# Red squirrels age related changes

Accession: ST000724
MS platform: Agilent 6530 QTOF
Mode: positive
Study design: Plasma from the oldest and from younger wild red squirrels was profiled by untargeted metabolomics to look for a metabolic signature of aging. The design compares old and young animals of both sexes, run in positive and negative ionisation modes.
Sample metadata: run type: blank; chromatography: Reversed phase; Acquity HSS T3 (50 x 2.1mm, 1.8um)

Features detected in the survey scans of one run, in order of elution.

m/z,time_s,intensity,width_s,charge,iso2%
923.028,1606,4.0e3,27,-,-
800.880,1606,3.3e3,9,-,-
313.327,1606,5.6e3,6,-,-
339.352,1606,4.9e3,6,1,-
626.731,1606,4.4e3,7,-,-
74.087,1606,3.1e3,10,-,-
612.711,1607,2.1e4,6,1,12
633.647,1607,4.0e3,8,1,24
687.744,1607,3.3e3,9,-,-
640.753,1607,1.1e4,7,1,16
317.297,1607,7.3e3,7,2,-
675.650,1607,4.3e3,7,1,58
690.636,1607,4.0e3,7,1,-
679.665,1607,3.6e3,6,1,-
816.893,1608,8.8e3,9,-,-
874.927,1608,4.8e3,7,-,-
896.988,1608,3.8e3,6,-,-
817.886,1608,4.8e3,8,1,23
667.704,1608,4.6e3,17,-,-
865.970,1608,4.5e3,11,-,-
824.886,1609,2.2e4,8,1,21
899.973,1609,1.6e4,34,-,-
685.727,1609,4.1e3,10,-,-
905.025,1609,3.9e3,10,-,-
942.004,1609,3.1e3,33,-,-
99.965,1610,1.4e4,33,-,-
182.985,1610,5.6e3,28,-,-
141.000,1610,1.1e4,33,-,-
846.876,1611,1.2e4,6,1,-
101.961,1611,5.2e3,33,-,-
426.410,1613,1.5e4,8,2,-
908.871,1613,8.9e3,8,1,35
838.887,1613,6.0e3,9,-,-
435.400,1613,4.0e3,9,2,-
896.941,1613,3.7e3,3,-,-
898.943,1613,3.0e3,3,-,-
721.768,1614,3.4e3,18,1,-
823.897,1615,7.2e3,8,-,-
176.967,1616,4.5e3,33,-,-
173.975,1617,6.6e3,33,-,-
669.734,1617,4.8e3,25,-,-
919.002,1617,3.9e3,32,-,-
867.972,1617,3.2e3,20,-,-
895.986,1618,7.4e3,24,-,-
605.665,1618,3.3e3,6,1,-
671.750,1619,1.3e4,21,1,20
917.998,1619,5.7e3,35,-,-
695.759,1619,7.9e3,33,1,-
924.032,1619,5.1e3,28,-,-
839.932,1619,4.4e3,9,-,-
925.048,1619,3.8e3,34,-,-
138.976,1619,3.8e3,33,-,-
936.006,1619,3.5e3,16,-,-
926.028,1619,3.0e3,18,1,-
369.424,1620,9.6e3,33,1,-
872.911,1620,8.8e3,9,1,-
877.993,1620,7.0e3,33,-,-
167.022,1620,6.0e3,33,-,-
931.036,1620,7.3e3,35,-,-
896.996,1620,3.5e3,8,-,-
552.566,1620,3.2e3,12,1,-
899.012,1621,3.4e3,8,-,-
879.992,1622,7.7e3,33,1,-
877.015,1622,5.6e3,5,-,-
905.040,1622,5.6e3,6,-,-
878.990,1622,3.8e3,19,-,-
789.902,1623,7.8e3,7,1,-
908.033,1623,1.6e4,34,-,-
875.956,1623,6.9e3,25,-,-
849.919,1623,5.7e3,10,-,-
141.965,1624,1.1e4,33,-,-
159.992,1624,5.8e3,33,-,-
874.927,1624,4.5e3,11,-,-
638.737,1625,1.8e4,7,1,-
339.352,1625,6.1e3,6,1,-
666.779,1625,1.0e4,8,-,-
909.035,1625,1.0e4,23,-,-
652.758,1625,3.7e3,7,1,-
659.675,1625,3.6e3,8,1,-
667.733,1626,7.0e3,6,-,-
910.011,1626,6.3e3,15,-,-
826.901,1626,5.9e3,10,-,-
701.680,1626,3.5e3,6,1,-
716.664,1626,3.0e3,4,-,-
865.970,1626,6.7e3,23,1,-
330.309,1626,5.4e3,7,-,-
693.727,1627,5.4e3,8,1,-
668.720,1628,3.7e3,7,-,-
911.000,1628,3.4e3,11,-,-
736.776,1629,3.5e3,16,-,-
896.875,1630,5.8e3,5,-,-
420.407,1631,9.8e3,7,2,-
898.989,1631,3.1e3,4,-,-
954.035,1631,6.2e3,20,1,-
169.996,1631,6.1e3,33,-,-
837.914,1631,5.4e3,6,1,38
182.984,1631,5.1e3,3,-,-
910.987,1631,3.2e3,5,-,-
815.927,1632,1.0e4,4,1,19
741.800,1632,6.5e3,10,1,32
